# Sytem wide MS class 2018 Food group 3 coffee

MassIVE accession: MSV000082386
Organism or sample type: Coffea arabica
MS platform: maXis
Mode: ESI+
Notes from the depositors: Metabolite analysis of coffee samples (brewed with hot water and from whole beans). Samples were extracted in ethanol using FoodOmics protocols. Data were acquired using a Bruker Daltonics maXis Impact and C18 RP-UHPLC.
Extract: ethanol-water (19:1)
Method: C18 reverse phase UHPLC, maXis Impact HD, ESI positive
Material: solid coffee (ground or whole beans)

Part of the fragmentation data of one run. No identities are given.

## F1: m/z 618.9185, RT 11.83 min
616.5829	623
615.5817	1000
558.0188	253
540.0066	737
477.9954	139
475.9928	170
455.9884	87
415.9702	90
393.9688	196
368.9467	93
351.9595	152
331.9541	79
195.9684	115
87.9758	78

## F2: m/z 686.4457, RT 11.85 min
686.4501	1000
684.4494	75
504.9225	106
476.9334	93
408.9406	75
368.9529	134
317.8771	124
295.8919	79
226.9491	81
220.9478	64

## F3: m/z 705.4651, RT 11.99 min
705.4632	1000
690.7975	137
690.4575	97
690.1267	105
559.5114	178
325.9514	70
317.8755	129
295.8962	91
263.9615	77
226.9521	87
152.9657	86

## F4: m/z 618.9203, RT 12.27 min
616.5914	428
615.5801	931
558.0142	509
540.0046	1000
477.9861	273
475.9938	301
455.9883	345
393.9598	144
331.9521	160
237.9819	170
195.9699	204
152.9651	174

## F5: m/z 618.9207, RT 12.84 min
616.5872	155
615.5798	298
558.0192	290
540.0038	1000
477.9930	226
475.9974	123
413.9821	216
195.9687	127

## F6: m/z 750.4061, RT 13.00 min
712.3812	162
711.3814	483
710.3835	349
709.3795	1000
544.9233	42
541.9202	46
436.9380	60
368.9485	62
317.8764	54
195.9708	57

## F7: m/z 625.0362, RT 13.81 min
623.0317	184
622.0294	1000
540.0066	118
477.9905	46

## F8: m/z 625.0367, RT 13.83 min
623.0323	180
622.0291	1000
540.0060	118
477.9901	45

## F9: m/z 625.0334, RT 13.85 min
623.0320	185
622.0288	1000
558.0162	44
540.0057	116
477.9896	43
